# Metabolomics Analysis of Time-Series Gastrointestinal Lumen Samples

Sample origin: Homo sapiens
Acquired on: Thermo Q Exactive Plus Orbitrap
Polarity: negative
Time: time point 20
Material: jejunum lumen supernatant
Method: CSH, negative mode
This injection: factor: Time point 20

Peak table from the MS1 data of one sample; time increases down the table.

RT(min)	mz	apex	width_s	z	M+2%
12.41	212.9267	2.3e5	4	-	-
12.41	211.2260	2.1e5	4	-	-
12.41	234.1335	6.9e4	10	-	-
12.41	344.1343	6.4e4	5	-	-
12.41	199.0440	6.2e4	20	-	-
12.42	151.0386	2.0e5	7	-	-
12.42	232.1696	1.5e5	4	-	-
12.43	417.3042	1.0e5	6	-	-
12.43	364.2251	6.8e4	4	-	-
12.44	210.0585	2.8e5	49	-	-
12.44	227.2006	2.6e5	29	-	-
12.44	196.0238	2.0e5	18	-	-
12.44	138.0181	2.0e5	6	-	-
12.44	388.9577	1.2e5	4	-	-
12.44	239.0888	9.6e4	32	-	-
12.44	332.2351	7.2e4	11	-	-
12.44	194.9874	6.4e4	6	-	-
12.45	370.2426	2.2e5	8	-	-
12.45	409.3048	8.7e4	9	-	-
12.45	473.2166	6.7e4	3	-	-
12.45	140.9859	2.0e5	10	-	-
12.45	497.0004	1.3e5	7	-	-
12.45	298.1557	9.7e4	4	-	-
12.45	373.2774	6.7e4	8	-	-
12.46	141.0100	1.4e5	6	-	-
12.46	204.9394	7.0e4	9	-	-
12.47	137.0260	1.8e5	11	-	-
12.47	221.1536	1.7e5	5	-	-
12.47	181.0526	1.5e5	12	-	-
12.47	423.2749	1.3e5	10	-	-
12.47	197.0782	1.2e5	3	-	-
12.47	508.3743	6.5e4	11	-	-
12.47	215.0669	6.3e4	5	-	-
12.48	141.0464	2.1e5	3	-	-
12.48	309.1706	1.1e5	2	-	-
12.48	235.9784	7.3e4	4	-	-
12.48	136.0150	1.1e5	2	-	-
12.48	212.0447	1.1e5	4	-	-
12.49	439.2824	3.0e5	15	-	-
12.49	312.1710	1.6e5	8	-	-
